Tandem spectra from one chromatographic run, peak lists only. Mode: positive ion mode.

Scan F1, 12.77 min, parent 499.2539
317.213; 23 / 300.203; 25 / 299.202; 137 / 281.182; 30
271.223; 21 / 271.205; 29 / 254.196; 20 / 253.195; 42
229.120; 25 / 215.129; 20 / 165.055; 51 / 148.047; 115
147.044; 999 / 119.048; 39 / 91.057; 39

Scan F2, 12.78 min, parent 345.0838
331.075; 275 / 330.073; 999 / 329.066; 475 / 315.050; 502
313.068; 201 / 312.062; 800 / 311.055; 105 / 288.057; 234
287.058; 567 / 157.101; 143 / 131.101; 107 / 93.067; 120

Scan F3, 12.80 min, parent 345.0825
331.138; 113 / 331.080; 152 / 330.071; 999 / 329.064; 601
316.048; 126 / 315.049; 235 / 313.060; 209 / 312.061; 635
311.171; 62 / 311.043; 133 / 300.055; 68 / 287.121; 85
287.059; 300 / 284.120; 90 / 284.068; 84 / 282.042; 112
281.054; 219 / 256.061; 68 / 253.055; 62 / 248.181; 67
213.087; 74 / 201.144; 92 / 145.101; 70 / 143.094; 72

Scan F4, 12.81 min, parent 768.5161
433.261; 43 / 394.278; 175 / 393.280; 747 / 378.278; 65
377.338; 57 / 377.263; 240 / 376.262; 999 / 321.244; 46

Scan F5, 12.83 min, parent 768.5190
511.399; 24 / 493.448; 30 / 461.386; 24 / 395.343; 33
395.290; 35 / 394.290; 224 / 394.032; 24 / 393.289; 698
378.277; 34 / 377.267; 192 / 376.259; 999

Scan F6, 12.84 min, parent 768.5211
590.913; 26 / 395.290; 34 / 394.284; 180 / 393.284; 581
378.275; 40 / 377.367; 24 / 377.269; 205 / 376.260; 999
376.032; 21

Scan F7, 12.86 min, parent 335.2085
301.216; 999 / 283.207; 982 / 265.197; 404 / 255.252; 213
255.209; 976 / 231.137; 619 / 227.145; 376 / 217.124; 773
213.131; 272 / 201.128; 567 / 199.150; 513 / 191.105; 366
189.091; 428 / 185.133; 652 / 183.120; 235 / 175.076; 310
173.132; 348 / 171.116; 593 / 159.117; 273 / 149.059; 199
147.116; 230 / 145.100; 931 / 143.084; 205 / 133.100; 345
131.085; 541 / 117.070; 370 / 109.100; 426 / 107.086; 231
105.070; 285 / 95.086; 610 / 93.070; 347 / 91.054; 200
85.064; 336 / 81.069; 628 / 69.068; 229 / 67.055; 206

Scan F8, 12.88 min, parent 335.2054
301.215; 755 / 283.205; 999 / 273.226; 248 / 265.194; 338
255.211; 703 / 231.140; 608 / 227.143; 280 / 217.122; 951
213.125; 199 / 201.127; 308 / 199.151; 343 / 191.110; 162
189.093; 306 / 187.152; 204 / 185.133; 662 / 175.077; 244
173.132; 296 / 171.117; 591 / 159.116; 321 / 149.060; 296
147.115; 268 / 145.101; 631 / 143.085; 275 / 133.101; 238
131.087; 392 / 121.099; 232 / 119.084; 188 / 117.070; 169
109.102; 279 / 107.085; 427 / 105.070; 308 / 95.085; 385
93.072; 201 / 91.055; 194 / 81.070; 359 / 69.070; 262

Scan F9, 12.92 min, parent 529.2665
475.249; 36 / 317.217; 35 / 300.202; 25 / 299.201; 139
289.214; 21 / 281.197; 20 / 271.204; 30 / 253.194; 45
195.063; 79 / 185.139; 22 / 178.058; 133 / 177.054; 999
171.114; 28 / 145.100; 27 / 145.033; 51 / 89.035; 23

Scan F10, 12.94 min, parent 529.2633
317.208; 22 / 299.198; 107 / 271.204; 26 / 253.194; 32
195.063; 29 / 178.058; 111 / 177.055; 999 / 171.118; 29
145.027; 58

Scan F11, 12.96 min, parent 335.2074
301.212; 392 / 299.202; 415 / 283.207; 682 / 281.190; 305
265.194; 382 / 255.207; 599 / 253.196; 371 / 231.137; 610
227.143; 317 / 217.121; 999 / 213.162; 295 / 213.126; 316
201.130; 448 / 199.149; 539 / 191.109; 416 / 189.092; 435
185.133; 602 / 183.119; 269 / 175.074; 373 / 173.131; 393
171.117; 760 / 161.060; 270 / 159.119; 386 / 149.060; 369
145.103; 739 / 143.087; 334 / 131.086; 398 / 129.068; 264
117.072; 292 / 109.100; 650 / 107.084; 446 / 105.070; 463
95.085; 658 / 91.054; 430 / 85.064; 377 / 81.070; 942

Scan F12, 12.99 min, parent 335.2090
301.217; 453 / 299.204; 410 / 283.206; 876 / 281.195; 338
273.220; 325 / 265.194; 325 / 255.210; 905 / 253.194; 474
243.140; 290 / 231.139; 643 / 227.144; 387 / 217.123; 999
213.160; 309 / 201.124; 519 / 199.148; 461 / 191.108; 419
189.092; 400 / 185.135; 586 / 183.116; 412 / 173.134; 345
171.118; 871 / 159.114; 344 / 145.101; 708 / 143.085; 446
133.102; 328 / 131.085; 400 / 119.085; 348 / 117.070; 329
109.102; 381 / 107.083; 333 / 105.068; 414 / 95.088; 377
91.055; 304 / 85.064; 779 / 81.071; 856 / 69.069; 322

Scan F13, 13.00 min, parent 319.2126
301.219; 450 / 284.209; 205 / 283.206; 570 / 255.209; 192
227.148; 651 / 225.166; 168 / 215.142; 190 / 201.128; 193
199.149; 605 / 191.108; 436 / 185.132; 165 / 175.111; 156
173.128; 177 / 173.095; 554 / 171.119; 155 / 171.084; 192
159.119; 192 / 157.101; 289 / 145.099; 726 / 145.062; 158
143.085; 310 / 131.084; 203 / 121.099; 161 / 119.086; 222
117.071; 154 / 109.101; 198 / 107.086; 224 / 105.072; 362
99.082; 232 / 95.086; 210 / 93.070; 303 / 91.053; 183
85.064; 412 / 81.070; 679 / 79.053; 169 / 69.070; 999

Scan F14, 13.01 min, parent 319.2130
301.216; 507 / 284.209; 282 / 283.206; 778 / 255.211; 252
241.159; 169 / 227.143; 764 / 215.147; 199 / 209.133; 169
201.126; 211 / 199.146; 440 / 191.107; 546 / 189.125; 171
185.128; 204 / 173.126; 321 / 173.097; 812 / 171.118; 246
171.083; 194 / 159.116; 280 / 157.101; 216 / 149.061; 204
147.115; 176 / 145.100; 808 / 143.084; 337 / 131.086; 318
119.085; 240 / 109.100; 249 / 107.084; 242 / 105.069; 595
99.081; 283 / 95.085; 254 / 93.071; 491 / 91.055; 286
85.064; 386 / 81.070; 699 / 79.054; 196 / 69.070; 999

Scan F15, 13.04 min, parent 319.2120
301.216; 740 / 284.207; 207 / 283.207; 952 / 228.143; 209
227.143; 884 / 215.144; 192 / 201.128; 247 / 199.148; 467
191.108; 541 / 189.128; 191 / 185.132; 375 / 185.097; 204
173.097; 744 / 171.113; 288 / 159.119; 293 / 157.099; 324
149.060; 225 / 147.116; 274 / 145.101; 866 / 145.066; 203
143.084; 384 / 133.100; 287 / 133.065; 186 / 131.085; 305
119.084; 287 / 111.117; 248 / 109.100; 252 / 107.085; 340
105.070; 480 / 99.081; 321 / 95.084; 302 / 93.069; 491
91.053; 316 / 85.064; 490 / 81.070; 916 / 69.069; 999

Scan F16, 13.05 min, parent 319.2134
301.215; 573 / 284.212; 202 / 283.207; 798 / 255.208; 310
241.159; 164 / 228.149; 194 / 227.143; 806 / 215.142; 226
201.128; 189 / 199.147; 432 / 191.107; 514 / 185.129; 315
175.143; 183 / 173.132; 390 / 173.098; 751 / 171.116; 215
169.099; 224 / 159.116; 198 / 157.102; 201 / 145.102; 843
143.084; 270 / 133.102; 183 / 131.085; 245 / 121.099; 187
119.085; 250 / 111.116; 223 / 109.102; 271 / 107.085; 240
105.069; 468 / 99.080; 232 / 95.084; 221 / 93.071; 423
91.052; 270 / 85.064; 308 / 81.069; 697 / 69.070; 999

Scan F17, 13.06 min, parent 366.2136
331.194; 54 / 314.169; 65 / 313.179; 137 / 295.164; 61
276.192; 96 / 275.159; 418 / 267.169; 77 / 258.154; 224
257.155; 999 / 255.143; 86 / 249.173; 61 / 239.151; 89
230.161; 58 / 229.159; 156 / 215.107; 147 / 213.154; 61
211.149; 127 / 197.140; 55 / 189.090; 67 / 184.108; 71
183.134; 58 / 175.078; 51 / 131.108; 61 / 97.074; 53
95.085; 79 / 93.071; 61

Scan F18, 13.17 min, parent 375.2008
315.206; 239 / 303.183; 243 / 302.204; 470 / 293.191; 713
292.201; 561 / 275.182; 239 / 241.193; 235 / 215.107; 287
201.155; 259 / 201.128; 279 / 191.137; 362 / 175.105; 247
175.073; 366 / 173.124; 219 / 145.109; 195 / 135.082; 211
95.049; 999 / 83.048; 366

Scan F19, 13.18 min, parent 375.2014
360.078; 122 / 358.251; 143 / 357.186; 96 / 316.246; 120
316.198; 112 / 315.209; 234 / 302.185; 171 / 293.184; 292
292.213; 149 / 231.136; 102 / 227.109; 98 / 209.129; 143
208.157; 128 / 205.138; 98 / 201.127; 573 / 191.144; 181
177.128; 124 / 173.133; 139 / 149.096; 110 / 133.098; 253
119.085; 145 / 113.104; 222 / 95.089; 175 / 95.049; 999
83.050; 561 / 67.056; 179

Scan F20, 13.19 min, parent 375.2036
315.191; 296 / 302.187; 207 / 297.175; 143 / 293.192; 157
292.199; 145 / 269.236; 82 / 269.187; 74 / 231.131; 118
219.132; 67 / 215.145; 82 / 213.150; 110 / 209.132; 75
202.138; 91 / 201.128; 560 / 195.084; 65 / 192.150; 74
191.143; 195 / 187.112; 76 / 177.128; 101 / 177.087; 67
175.140; 64 / 173.131; 115 / 173.096; 63 / 157.099; 62
135.082; 63 / 133.100; 157 / 123.118; 63 / 123.081; 93
119.086; 98 / 113.099; 159 / 111.043; 61 / 97.059; 63
95.050; 999 / 84.050; 73 / 83.050; 704 / 67.056; 154

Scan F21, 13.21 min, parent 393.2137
377.263; 251 / 376.260; 999 / 315.192; 133 / 298.175; 64
297.169; 438 / 255.187; 82 / 255.166; 78 / 252.159; 71
251.154; 146 / 247.135; 55 / 241.184; 55 / 237.147; 120
233.152; 90 / 229.124; 53 / 220.137; 94 / 219.137; 483
209.152; 96 / 203.138; 63 / 202.131; 66 / 201.124; 374
192.146; 145 / 191.141; 608 / 183.118; 64 / 177.130; 57
176.152; 98 / 175.146; 242 / 174.137; 56 / 173.144; 57
133.100; 308 / 119.086; 153 / 113.055; 66 / 95.088; 53
95.050; 407 / 83.045; 62 / 69.070; 67 / 67.053; 105

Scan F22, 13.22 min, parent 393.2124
377.272; 189 / 376.259; 880 / 315.201; 133 / 298.174; 132
297.172; 458 / 255.165; 230 / 251.168; 237 / 247.126; 102
237.148; 255 / 233.152; 85 / 231.142; 86 / 220.137; 142
219.137; 554 / 209.146; 84 / 203.142; 117 / 202.129; 158
201.127; 530 / 199.140; 81 / 193.129; 78 / 192.146; 236
191.142; 999 / 176.149; 111 / 175.147; 326 / 173.135; 159
149.129; 89 / 141.058; 81 / 135.082; 86 / 133.132; 95
133.102; 398 / 123.115; 78 / 121.102; 77 / 119.085; 192
113.095; 143 / 111.085; 79 / 95.050; 621 / 67.056; 104

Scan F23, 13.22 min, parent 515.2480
317.205; 21 / 316.205; 49 / 300.204; 41 / 299.200; 102
297.183; 20 / 281.181; 21 / 272.218; 43 / 271.213; 31
253.194; 32 / 246.121; 36 / 215.107; 30 / 165.056; 102
164.048; 23 / 148.046; 159 / 147.044; 999 / 119.052; 76
95.082; 26 / 91.054; 38

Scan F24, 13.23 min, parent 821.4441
411.240; 114 / 410.278; 30 / 394.237; 132 / 393.226; 453
377.221; 59 / 376.411; 42 / 376.217; 279 / 375.217; 999
357.198; 163 / 334.208; 102 / 333.206; 307 / 323.186; 101
316.187; 43 / 315.190; 290 / 310.169; 44 / 309.167; 164
306.236; 44 / 305.215; 89 / 305.176; 48 / 298.179; 98
297.176; 520 / 287.205; 57 / 282.189; 30 / 281.164; 40
251.175; 66 / 245.149; 30 / 233.147; 46 / 231.140; 67
205.196; 32 / 203.142; 48 / 202.129; 41 / 201.132; 67
191.146; 42 / 175.151; 92 / 175.070; 51 / 113.096; 254

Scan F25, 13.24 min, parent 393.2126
377.266; 182 / 376.257; 999 / 375.232; 74 / 315.190; 182
298.177; 93 / 297.172; 676 / 269.188; 121 / 256.165; 97
255.158; 280 / 251.163; 137 / 237.145; 134 / 233.160; 98
220.142; 130 / 219.137; 603 / 210.153; 82 / 209.152; 90
203.139; 78 / 202.131; 101 / 201.129; 740 / 192.145; 106
191.145; 946 / 187.144; 102 / 175.144; 206 / 173.130; 142
167.070; 80 / 147.110; 80 / 141.055; 86 / 135.078; 112
133.102; 526 / 119.087; 322 / 109.063; 87 / 95.087; 97
95.049; 676 / 83.047; 146 / 67.055; 120 / 65.037; 77

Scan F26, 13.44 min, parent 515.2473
316.214; 107 / 300.207; 43 / 299.206; 93 / 283.216; 97
211.148; 55 / 185.051; 43 / 165.063; 59 / 148.047; 122
147.044; 999 / 119.049; 59 / 109.107; 41

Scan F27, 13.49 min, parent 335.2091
299.200; 371 / 283.205; 136 / 282.197; 172 / 281.190; 708
271.203; 171 / 263.210; 171 / 263.178; 143 / 255.207; 162
254.203; 137 / 253.195; 542 / 225.158; 181 / 217.123; 685
213.164; 152 / 201.133; 157 / 199.151; 149 / 199.115; 172
197.136; 169 / 189.094; 219 / 187.145; 137 / 185.133; 362
173.135; 339 / 171.116; 196 / 169.100; 207 / 159.115; 286
157.102; 183 / 145.101; 581 / 143.085; 214 / 131.083; 329
129.070; 144 / 117.070; 427 / 109.101; 175 / 107.086; 195
95.085; 420 / 93.069; 180 / 81.070; 999 / 69.070; 148

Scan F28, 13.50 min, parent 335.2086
299.195; 279 / 283.205; 147 / 282.188; 219 / 281.190; 598
263.184; 180 / 253.194; 767 / 239.146; 155 / 225.125; 200
218.128; 184 / 217.122; 532 / 201.127; 486 / 197.132; 330
189.090; 256 / 185.129; 337 / 183.114; 176 / 173.132; 413
171.114; 379 / 169.103; 165 / 161.134; 170 / 161.062; 145
159.117; 250 / 157.099; 251 / 147.118; 177 / 145.102; 507
143.085; 217 / 131.085; 347 / 121.103; 176 / 117.069; 297
109.100; 172 / 107.085; 436 / 105.070; 348 / 95.086; 172
93.070; 191 / 91.054; 238 / 81.069; 999 / 79.052; 185

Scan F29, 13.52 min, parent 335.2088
317.208; 148 / 300.206; 178 / 299.198; 282 / 282.186; 142
281.188; 462 / 271.204; 157 / 263.178; 274 / 255.209; 169
253.196; 549 / 225.123; 131 / 217.120; 652 / 213.161; 148
213.125; 153 / 201.126; 286 / 199.151; 166 / 199.107; 187
191.105; 176 / 189.089; 231 / 185.130; 198 / 183.117; 233
173.133; 377 / 171.117; 468 / 159.118; 232 / 145.102; 565
143.086; 265 / 133.099; 160 / 131.086; 368 / 121.103; 167
117.071; 217 / 109.103; 133 / 107.086; 261 / 105.071; 264
95.086; 312 / 93.070; 256 / 91.053; 248 / 81.070; 999

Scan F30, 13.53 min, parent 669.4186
431.785; 41 / 337.236; 108 / 336.226; 144 / 335.227; 952
319.191; 52 / 318.200; 66 / 317.313; 52 / 317.210; 289
301.212; 103 / 300.201; 284 / 299.200; 999 / 282.196; 63
281.197; 94 / 271.207; 64 / 253.191; 99 / 222.152; 54
217.120; 125

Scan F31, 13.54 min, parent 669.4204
658.976; 51 / 337.280; 52 / 337.234; 67 / 336.311; 58
336.231; 228 / 335.222; 791 / 320.199; 38 / 319.199; 36
318.283; 42 / 318.215; 98 / 317.212; 396 / 301.219; 110
300.205; 191 / 299.201; 999 / 283.223; 36 / 281.192; 95
271.212; 71 / 254.199; 35 / 253.186; 84 / 218.129; 36
217.122; 299 / 189.098; 82 / 183.149; 53 / 145.102; 64
81.073; 43

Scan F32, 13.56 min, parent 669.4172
631.780; 36 / 555.757; 34 / 533.987; 47 / 338.245; 36
337.241; 113 / 336.223; 276 / 335.347; 54 / 335.221; 999
319.192; 40 / 318.218; 104 / 317.211; 497 / 301.210; 114
300.201; 280 / 299.199; 981 / 282.200; 42 / 281.195; 86
271.211; 75 / 255.209; 42 / 253.195; 81 / 218.125; 39
217.141; 116 / 205.092; 43 / 203.121; 36 / 191.104; 50
189.087; 111 / 165.055; 33 / 81.069; 49

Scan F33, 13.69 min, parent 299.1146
281.189; 52 / 263.185; 69 / 255.211; 48 / 253.196; 76
218.120; 47 / 217.122; 200 / 213.159; 49 / 211.110; 66
201.126; 66 / 199.141; 62 / 199.116; 61 / 197.133; 75
189.091; 48 / 185.139; 53 / 173.142; 68 / 171.116; 96
169.103; 48 / 159.112; 107 / 157.099; 73 / 145.099; 114
143.084; 90 / 141.070; 60 / 133.096; 66 / 131.090; 91
129.068; 51 / 119.083; 61 / 109.099; 57 / 107.084; 110
106.076; 100 / 105.069; 999 / 103.054; 55 / 95.086; 93
93.067; 119 / 91.057; 59 / 81.069; 284 / 79.053; 91

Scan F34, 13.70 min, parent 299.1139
283.204; 52 / 281.187; 95 / 253.196; 62 / 226.131; 51
225.123; 64 / 217.122; 239 / 199.106; 55 / 197.126; 79
195.125; 53 / 191.101; 106 / 189.089; 91 / 187.073; 53
185.134; 57 / 183.116; 62 / 173.127; 109 / 171.114; 146
161.129; 65 / 159.112; 59 / 157.102; 50 / 155.086; 53
145.102; 152 / 141.068; 80 / 131.084; 116 / 119.085; 104
117.069; 50 / 109.109; 52 / 107.084; 97 / 106.073; 79
105.071; 999 / 95.083; 157 / 93.070; 53 / 91.053; 65
83.082; 72 / 81.069; 279 / 79.053; 84 / 67.051; 58

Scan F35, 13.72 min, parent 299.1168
281.191; 36 / 253.198; 70 / 243.135; 59 / 225.125; 38
217.119; 196 / 211.148; 46 / 208.138; 39 / 197.131; 39
189.092; 50 / 187.177; 48 / 185.125; 55 / 181.102; 39
179.081; 38 / 173.132; 70 / 172.119; 58 / 171.120; 90
171.080; 41 / 160.120; 44 / 159.117; 37 / 159.078; 51
157.102; 36 / 145.101; 124 / 143.079; 63 / 137.060; 45
131.084; 81 / 129.073; 44 / 119.083; 36 / 117.069; 70
107.086; 43 / 106.076; 70 / 105.070; 999 / 95.088; 85
93.074; 72 / 81.069; 179 / 79.055; 84 / 78.041; 35

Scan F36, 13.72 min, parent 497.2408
315.255; 43 / 315.192; 127 / 297.180; 63 / 240.136; 44
165.057; 68 / 148.049; 123 / 147.045; 999 / 107.066; 53
93.070; 40 / 81.070; 43

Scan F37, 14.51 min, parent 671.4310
655.454; 91 / 654.434; 270 / 653.571; 58 / 653.434; 377
635.432; 188 / 338.235; 80 / 337.236; 140 / 317.215; 298
302.220; 142 / 301.215; 999 / 300.200; 55 / 299.197; 537
297.188; 66 / 284.208; 92 / 283.205; 394 / 281.189; 110
273.256; 53 / 271.200; 104 / 256.232; 54 / 255.208; 245
253.188; 57 / 249.172; 57 / 245.155; 78 / 243.132; 108
231.138; 143 / 227.145; 80 / 217.123; 166 / 201.162; 60
199.155; 53 / 199.106; 55 / 193.120; 60 / 191.107; 174
189.094; 78 / 125.098; 63 / 109.099; 85 / 99.087; 56

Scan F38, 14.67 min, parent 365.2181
330.215; 160 / 329.211; 524 / 302.218; 163 / 301.214; 322
284.209; 303 / 283.205; 999 / 266.216; 148 / 265.197; 459
255.209; 513 / 241.158; 271 / 231.139; 150 / 227.147; 312
223.148; 433 / 217.120; 167 / 213.168; 167 / 209.137; 222
201.128; 250 / 199.149; 226 / 199.111; 131 / 195.115; 135
187.145; 139 / 185.133; 495 / 175.107; 146 / 173.127; 137
171.115; 466 / 157.101; 148 / 145.101; 209 / 143.084; 160
133.102; 138 / 131.085; 250 / 119.084; 161 / 109.101; 184
107.084; 281 / 95.086; 378 / 93.069; 135 / 81.068; 404

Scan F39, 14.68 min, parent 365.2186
330.212; 168 / 329.212; 660 / 311.200; 188 / 301.213; 697
284.209; 365 / 283.205; 999 / 266.198; 149 / 265.195; 540
256.216; 141 / 255.213; 479 / 241.159; 208 / 227.144; 414
225.164; 152 / 224.153; 139 / 223.149; 498 / 213.160; 177
213.127; 214 / 209.131; 163 / 201.126; 140 / 199.146; 456
199.111; 156 / 185.135; 448 / 183.113; 136 / 173.131; 191
171.117; 375 / 159.114; 193 / 157.102; 230 / 145.102; 225
143.086; 205 / 131.087; 169 / 119.085; 132 / 117.068; 166
105.070; 158 / 95.085; 210 / 93.068; 173 / 81.070; 220

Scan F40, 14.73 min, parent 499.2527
436.245; 20 / 302.214; 42 / 301.215; 162 / 284.201; 26
283.207; 103 / 273.219; 25 / 255.210; 123 / 231.139; 42
217.122; 25 / 199.145; 32 / 191.102; 23 / 187.146; 22
185.128; 22 / 181.049; 94 / 171.117; 29 / 165.046; 23
164.043; 93 / 163.038; 999 / 135.041; 26 / 89.036; 28

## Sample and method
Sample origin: Eremophila georgei
Instrument: micrOTOF-Q II
Phylogenetic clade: h12
Material: leaf extract
Setting: eremean
Dataset: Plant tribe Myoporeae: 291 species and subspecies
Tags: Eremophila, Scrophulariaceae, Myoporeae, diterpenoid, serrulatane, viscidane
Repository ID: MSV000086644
